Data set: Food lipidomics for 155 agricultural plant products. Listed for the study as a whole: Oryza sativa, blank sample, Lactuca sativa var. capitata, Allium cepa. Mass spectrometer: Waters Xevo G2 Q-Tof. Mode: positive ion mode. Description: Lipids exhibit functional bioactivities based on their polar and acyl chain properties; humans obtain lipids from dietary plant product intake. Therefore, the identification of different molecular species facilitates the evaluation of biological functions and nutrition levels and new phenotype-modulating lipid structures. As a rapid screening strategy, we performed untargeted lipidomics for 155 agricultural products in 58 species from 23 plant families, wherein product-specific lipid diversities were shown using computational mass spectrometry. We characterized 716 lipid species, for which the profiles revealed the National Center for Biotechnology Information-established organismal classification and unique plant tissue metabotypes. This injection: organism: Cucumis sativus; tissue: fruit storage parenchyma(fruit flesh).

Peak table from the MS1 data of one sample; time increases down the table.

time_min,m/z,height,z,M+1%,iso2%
9.82,906.842,4.9e2,-,-,-
9.82,139.127,4.1e2,-,-,-
9.82,158.151,3.7e2,-,-,-
9.83,188.958,1.2e3,-,-,-
9.83,1023.917,4.1e2,-,-,-
9.83,170.157,3.3e2,-,-,-
9.83,137.106,3.3e2,-,-,-
9.84,114.092,6.0e2,-,-,-
9.84,712.474,5.1e2,-,-,-
9.84,450.356,4.6e2,-,-,-
9.84,710.477,4.0e2,-,-,-
9.84,142.125,4.0e2,-,-,-
9.85,1024.914,7.5e2,1,36,-
9.85,156.138,4.2e2,-,-,-
9.85,906.857,4.2e2,-,-,-
9.85,171.150,7.0e2,-,-,-
9.85,714.508,6.0e2,-,-,-
9.85,165.140,4.6e2,-,-,-
9.85,688.476,6.1e2,-,-,-
9.85,690.483,4.5e2,-,-,-
9.85,717.447,3.4e2,-,-,-
9.85,756.552,3.3e2,-,-,-
9.86,712.489,7.9e2,-,-,-
9.86,871.558,5.3e2,1,82,-
9.86,688.489,9.6e2,-,-,-
9.86,716.525,3.7e2,-,-,-
9.87,982.868,7.4e2,1,82,-
9.87,871.591,4.2e2,-,-,-
9.87,125.068,4.1e2,-,-,-
9.87,217.106,4.5e2,-,-,-
9.88,714.498,7.1e2,1,31,-
9.88,301.215,4.4e2,-,-,-
9.88,713.499,3.3e2,-,-,-
9.89,155.124,3.8e2,-,-,-
9.89,397.379,3.3e2,-,-,-
9.89,207.159,4.1e2,-,-,-
9.89,167.034,3.9e2,-,-,-
9.89,906.825,3.7e2,-,-,-
9.90,695.458,4.0e2,-,-,-
9.91,279.161,5.4e2,-,-,-
9.91,156.136,4.1e2,-,-,-
9.91,906.856,3.8e2,-,-,-
9.91,768.717,3.7e2,-,-,-
9.92,149.932,1.3e3,-,-,-
9.92,155.116,5.8e2,-,-,-
9.92,691.503,5.3e2,-,-,-
9.92,423.396,3.7e2,-,-,-
9.93,847.783,7.4e2,-,-,-
9.93,142.122,4.2e2,-,-,-
9.93,338.336,3.9e2,-,-,-
9.93,690.508,1.2e3,-,-,-
9.93,713.470,3.8e2,-,-,-
9.93,693.440,5.0e2,-,-,-
9.94,689.496,4.2e2,-,-,-
9.94,846.822,7.7e2,-,-,-
9.94,155.119,7.0e2,-,-,-
9.94,933.858,5.8e2,-,-,-
9.94,838.777,4.6e2,-,-,-
9.95,188.961,1.1e3,-,-,-
9.95,129.105,4.1e2,-,-,-
9.96,894.825,3.8e2,-,-,-
9.96,198.159,3.3e2,-,-,-
9.96,301.213,7.3e2,-,-,-
9.96,1009.893,4.9e2,1,49,-
9.96,691.505,4.3e2,-,-,-
9.96,932.861,5.2e2,-,-,-
9.96,899.827,3.3e2,-,-,-
9.98,1440.434,3.7e2,-,-,-
9.98,207.159,4.9e2,-,-,-
9.98,894.844,3.8e2,-,-,-
9.99,142.126,4.8e2,-,-,-
10.00,155.117,7.9e2,-,-,-
10.00,170.155,4.8e2,-,-,-
10.00,894.539,3.6e2,-,-,-
10.01,158.158,3.3e2,-,-,-
10.01,111.093,5.5e2,-,-,-
10.01,689.480,3.9e2,-,-,-
10.01,756.563,3.5e2,-,-,-
10.02,758.564,5.6e2,-,-,-
10.02,691.515,5.3e2,-,-,-
10.02,710.471,3.8e2,-,-,-
10.02,1009.882,3.6e2,-,-,-
10.02,151.124,5.7e2,-,-,-
10.02,155.103,3.3e2,-,-,-
10.02,149.022,7.0e2,-,-,-
10.03,871.565,3.8e2,-,-,-
10.03,153.135,3.7e2,-,-,-
10.03,714.508,4.7e2,-,-,-
10.03,167.037,4.2e2,-,-,-
10.04,190.958,8.8e2,-,-,-
10.04,171.150,7.7e2,-,-,-
10.04,713.489,4.7e2,-,-,-
10.04,859.800,4.1e2,-,-,-
10.04,689.488,3.2e2,-,-,-
10.05,871.579,3.9e2,1,85,-
10.05,427.372,3.8e2,-,-,-
10.05,111.087,4.1e2,-,-,-
10.05,156.138,4.0e2,-,-,-
10.05,712.497,4.9e2,-,-,-
10.05,450.359,4.7e2,-,-,-
10.06,436.345,3.3e2,-,-,-
10.06,183.146,9.9e2,-,-,-
10.06,155.120,5.9e2,-,-,-
10.06,688.503,5.6e2,-,-,-
10.06,129.104,5.1e2,-,-,-
10.06,279.157,4.6e2,-,-,-
10.06,158.154,3.6e2,-,-,-
10.08,199.172,6.2e2,-,-,-
10.08,156.117,4.2e2,-,-,-
10.09,958.881,5.0e2,-,-,-
10.09,427.384,5.1e2,-,-,-
10.09,871.567,4.8e2,1,78,-
10.09,450.353,4.5e2,-,-,-
10.09,114.092,5.8e2,-,-,-
10.09,714.516,4.8e2,-,-,-
10.09,167.034,3.4e2,-,-,-
10.10,1035.945,5.6e2,-,-,-
10.10,392.283,4.7e2,-,-,-
10.10,137.109,3.9e2,-,-,-
10.11,142.124,5.6e2,-,-,-
10.11,691.493,6.3e2,-,-,-
10.12,1034.916,7.6e2,-,-,-
10.12,129.103,4.5e2,-,-,-
10.12,695.462,4.3e2,-,-,-
10.12,712.488,7.6e2,-,-,-
10.13,690.489,9.8e2,-,-,-
10.13,156.141,5.3e2,-,-,-
10.13,171.145,5.0e2,-,-,-
10.13,911.845,4.9e2,-,-,-
10.13,986.906,4.1e2,-,-,-
10.13,959.873,3.8e2,-,-,-
10.13,716.529,3.8e2,-,-,-
10.13,985.903,3.5e2,-,-,-
10.13,910.825,1.0e3,1,82,-
10.13,183.150,9.0e2,-,-,-
10.13,151.127,6.6e2,-,-,-
10.14,959.904,4.9e2,-,-,-
10.14,710.476,4.6e2,-,-,-
10.14,952.870,3.2e2,-,-,-
10.14,984.888,9.2e2,-,-,-
10.14,693.437,4.3e2,-,-,-
10.14,911.815,3.7e2,-,-,-
10.16,450.361,5.7e2,-,-,-
10.16,688.482,5.6e2,-,-,-
10.16,714.501,5.3e2,-,-,-
10.16,716.516,3.3e2,-,-,-
10.16,712.504,4.3e2,-,-,-
10.17,427.385,6.0e2,-,-,-
10.17,908.875,5.3e2,-,-,-
10.17,958.887,5.1e2,-,-,-
10.17,871.554,3.7e2,-,-,-
10.18,910.865,4.1e2,-,-,-
10.19,207.157,4.1e2,-,-,-
10.19,909.838,3.4e2,-,-,-
10.20,155.116,6.0e2,-,-,-
10.20,714.489,3.9e2,-,-,-
10.20,908.884,3.3e2,-,-,-
10.20,156.138,3.6e2,-,-,-
10.21,149.023,1.1e3,-,-,-
10.21,279.161,5.5e2,-,-,-
10.21,427.384,5.1e2,-,-,-
10.21,392.293,4.3e2,-,-,-
10.22,301.214,4.5e2,-,-,-
10.22,137.109,4.4e2,-,-,-
10.22,156.142,3.5e2,-,-,-
10.22,199.171,5.1e2,-,-,-
10.22,871.577,4.8e2,-,-,-
10.23,171.153,5.8e2,-,-,-
10.23,147.937,5.0e2,-,-,-
10.23,129.107,4.8e2,-,-,-
10.23,114.091,5.5e2,-,-,-
10.23,151.095,3.8e2,-,-,-
10.24,155.119,9.1e2,-,-,-
10.24,142.123,4.5e2,-,-,-
10.24,714.506,4.5e2,-,-,-
10.25,427.371,7.6e2,-,-,-
10.25,688.491,8.3e2,-,-,-
10.25,950.910,3.7e2,-,-,-
10.26,712.491,5.5e2,-,-,-
10.26,991.867,3.5e2,-,-,-
10.27,171.137,3.3e2,-,-,-
10.27,167.030,3.9e2,-,-,-
10.27,935.876,3.8e2,-,-,-
10.27,151.126,8.1e2,-,-,-
10.27,908.863,5.2e2,-,-,-
10.27,207.161,4.7e2,-,-,-
10.27,199.165,4.0e2,-,-,-
10.28,183.150,8.4e2,-,-,-
10.28,689.469,5.4e2,-,-,-
10.28,190.958,1.1e3,-,-,-
10.28,114.096,4.6e2,-,-,-
10.29,950.825,1.1e3,-,-,-
10.29,872.577,3.6e2,-,-,-
10.30,951.841,9.2e2,-,-,-
10.30,279.158,5.4e2,-,-,-
10.30,1011.936,4.2e2,-,-,-
10.30,129.107,4.3e2,-,-,-
10.30,992.895,4.1e2,-,-,-
10.30,183.101,3.5e2,-,-,-
10.30,171.148,8.0e2,-,-,-
10.30,338.336,3.4e2,-,-,-
10.31,151.124,7.1e2,-,-,-
10.31,690.514,5.3e2,-,-,-
10.32,450.358,6.0e2,-,-,-
10.32,139.127,5.7e2,-,-,-
10.32,111.091,4.2e2,-,-,-
10.32,1010.899,7.9e2,-,-,-
10.33,139.119,5.1e2,-,-,-
10.33,199.175,4.2e2,-,-,-
10.34,158.153,6.6e2,-,-,-
10.34,129.102,4.3e2,-,-,-
10.34,428.378,3.5e2,-,-,-
10.34,1052.963,3.4e2,-,-,-
10.35,207.155,5.4e2,-,-,-
10.35,950.834,4.5e2,-,-,-
10.35,1052.935,4.0e2,-,-,-
10.35,171.152,5.9e2,-,-,-
10.36,167.036,3.6e2,-,-,-
10.37,712.491,7.7e2,-,-,-
10.37,450.351,5.1e2,-,-,-
10.37,871.578,4.4e2,-,-,-
10.38,188.959,1.1e3,-,-,-
10.38,190.958,8.6e2,-,-,-
10.38,279.155,4.0e2,-,-,-
10.38,756.549,3.8e2,-,-,-
10.38,183.149,6.9e2,-,-,-
10.38,118.088,4.9e2,-,-,-
10.38,711.460,3.3e2,-,-,-
10.39,427.381,5.6e2,-,-,-
10.39,195.120,5.2e2,-,-,-
10.39,156.136,4.3e2,-,-,-
10.40,688.497,8.8e2,-,-,-
10.40,111.089,6.6e2,-,-,-
10.40,758.575,3.7e2,-,-,-
10.41,149.026,9.3e2,-,-,-
10.41,206.155,4.0e2,-,-,-
10.41,170.158,3.4e2,-,-,-
10.42,301.212,3.8e2,-,-,-
10.42,190.961,1.0e3,-,-,-
10.42,129.110,4.1e2,-,-,-
10.43,392.287,7.6e2,-,-,-
10.43,167.035,6.3e2,-,-,-
10.43,199.175,4.9e2,-,-,-
10.43,922.867,4.7e2,-,-,-
10.43,207.160,3.3e2,-,-,-
10.43,190.955,7.6e2,-,-,-
10.44,690.500,8.8e2,-,-,-
10.45,714.497,4.4e2,-,-,-
10.45,758.566,3.3e2,-,-,-
10.46,129.104,4.5e2,-,-,-
10.46,165.141,3.6e2,-,-,-
10.46,149.930,8.4e2,-,-,-
10.46,219.174,4.5e2,-,-,-
10.46,961.897,4.2e2,-,-,-
10.47,171.140,7.5e2,-,-,-
10.47,151.122,5.5e2,-,-,-
10.47,691.500,3.7e2,-,-,-
10.47,922.882,8.6e2,-,-,-
10.47,338.346,3.7e2,-,-,-
10.48,712.479,6.2e2,-,-,-
10.48,155.116,5.6e2,-,-,-
10.48,279.166,3.9e2,-,-,-
10.49,139.127,4.1e2,-,-,-
10.49,690.511,8.0e2,1,36,-
10.49,171.151,6.1e2,-,-,-
10.49,714.510,5.8e2,-,-,-
10.49,688.479,3.8e2,-,-,-
10.50,279.158,5.0e2,-,-,-
10.50,756.561,4.1e2,-,-,-
10.50,156.138,3.7e2,-,-,-
10.51,886.830,7.2e2,-,-,-
10.51,419.315,3.6e2,-,-,-
10.51,907.508,4.1e2,-,-,-
10.52,125.105,4.6e2,-,-,-
10.53,427.376,7.3e2,-,-,-
10.53,111.092,7.2e2,-,-,-
10.53,450.363,4.0e2,-,-,-
10.53,190.958,8.8e2,-,-,-
10.53,137.109,4.2e2,-,-,-
10.53,301.210,3.2e2,-,-,-
10.53,716.524,4.0e2,-,-,-
10.54,948.883,5.7e2,-,-,-
10.54,695.464,4.4e2,-,-,-
10.54,689.497,4.3e2,-,-,-
10.54,871.578,3.8e2,-,-,-
10.55,167.032,4.3e2,-,-,-
10.56,183.151,9.8e2,-,-,-
10.56,950.900,6.2e2,-,-,-
10.57,690.503,9.8e2,-,-,-
10.57,142.120,7.6e2,-,-,-
10.57,450.352,5.4e2,-,-,-
10.57,156.137,4.2e2,-,-,-
10.57,780.533,4.1e2,-,-,-
10.57,125.107,7.4e2,-,-,-
10.57,118.084,3.7e2,-,-,-
10.58,149.024,1.2e3,-,-,-
10.58,279.163,4.3e2,-,-,-
10.58,688.489,8.0e2,-,-,-
10.58,301.217,6.2e2,-,-,-
10.58,693.442,5.0e2,-,-,-
10.58,871.563,3.4e2,1,50,-
10.59,427.372,8.6e2,-,-,-
10.60,207.159,5.9e2,-,-,-
10.60,167.038,4.4e2,-,-,-
10.60,427.382,5.8e2,-,-,-
10.61,780.542,4.5e2,-,-,-
10.61,139.121,7.8e2,-,-,-
10.61,137.105,4.8e2,-,-,-
10.62,690.498,6.0e2,-,-,-
10.62,156.137,4.8e2,-,-,-
10.62,690.512,9.8e2,-,-,-
10.63,392.286,6.0e2,-,-,-
10.63,301.216,5.7e2,-,-,-
10.63,691.503,5.4e2,1,25,-
10.63,695.465,4.8e2,-,-,-
10.63,688.498,7.3e2,-,-,-
10.63,158.154,5.0e2,-,-,-
10.64,147.931,1.2e3,-,-,-
10.64,167.035,5.6e2,-,-,-
10.64,195.134,3.3e2,-,-,-
10.64,871.554,4.5e2,-,-,-
10.65,156.117,4.7e2,-,-,-
10.65,871.578,4.6e2,-,-,-
10.65,137.109,3.8e2,-,-,-
10.65,714.520,3.3e2,-,-,-
10.66,183.147,8.3e2,-,-,-
10.66,279.159,6.2e2,-,-,-
10.66,450.358,4.5e2,-,-,-
10.66,190.957,1.0e3,-,-,-
10.67,756.568,4.3e2,-,-,-
10.67,151.123,6.8e2,-,-,-
10.67,871.562,6.7e2,-,-,-
10.68,142.124,6.2e2,-,-,-
10.69,155.120,6.7e2,-,-,-
10.69,199.172,4.7e2,-,-,-
10.69,207.158,4.9e2,-,-,-
10.69,158.154,4.2e2,-,-,-
10.70,129.104,7.4e2,-,-,-
10.70,137.109,5.1e2,-,-,-
10.70,147.934,9.7e2,-,-,-
10.70,183.144,8.4e2,-,-,-
10.70,125.108,7.0e2,-,-,-
10.71,712.499,4.9e2,-,-,-
10.72,714.506,5.4e2,-,-,-
10.72,371.311,4.5e2,-,-,-
10.72,695.453,3.3e2,-,-,-
10.73,149.024,1.0e3,-,-,-
10.73,936.900,4.9e2,-,-,-
10.73,170.153,4.9e2,-,-,-
10.73,689.498,3.6e2,-,-,-
10.73,111.091,6.9e2,-,-,-
10.73,693.448,3.9e2,-,-,-
10.73,963.909,3.5e2,-,-,-
10.73,1127.063,3.3e2,-,-,-
10.73,188.961,7.8e2,-,-,-
10.74,978.847,4.8e2,-,-,-
10.74,251.180,3.8e2,-,-,-
10.76,183.151,8.2e2,-,-,-
10.76,167.033,4.7e2,-,-,-
10.76,1020.917,4.3e2,-,-,-
10.76,450.358,3.2e2,-,-,-
10.76,936.925,3.3e2,-,-,-
10.77,688.473,5.0e2,-,-,-
10.77,871.584,4.6e2,-,-,-
10.77,427.381,4.0e2,-,-,-
10.78,188.957,1.1e3,-,-,-
10.78,171.150,6.8e2,-,-,-
10.78,1019.899,5.0e2,-,-,-
10.78,936.896,3.9e2,-,-,-
10.78,979.859,6.6e2,-,-,-
10.78,450.364,3.7e2,-,-,-
10.78,171.155,3.3e2,-,-,-
10.79,690.504,7.7e2,-,-,-
10.79,241.210,3.6e2,-,-,-
10.79,710.478,3.5e2,-,-,-
10.79,690.494,6.4e2,-,-,-
10.80,183.148,9.1e2,-,-,-
10.80,712.473,4.0e2,-,-,-
10.80,188.960,9.4e2,-,-,-
10.81,392.282,5.9e2,-,-,-
10.81,199.171,3.5e2,-,-,-
10.81,980.865,4.9e2,-,-,-
10.81,978.895,4.7e2,-,-,-
10.81,871.582,3.5e2,-,-,-
10.82,301.219,5.9e2,-,-,-
10.82,962.916,4.0e2,-,-,-
10.82,695.461,3.6e2,-,-,-
10.82,158.150,4.0e2,-,-,-
10.83,128.100,7.0e2,-,-,-
10.83,1020.892,5.5e2,-,-,-
10.83,714.501,5.1e2,-,-,-
10.83,251.185,4.3e2,-,-,-
10.83,128.107,9.8e2,-,-,-
10.83,139.126,4.7e2,-,-,-
10.84,688.490,5.6e2,-,-,-
10.85,190.958,9.2e2,-,-,-
10.85,171.149,4.7e2,-,-,-
10.85,156.137,4.4e2,-,-,-
10.85,979.883,5.5e2,-,-,-
10.85,142.123,5.4e2,-,-,-
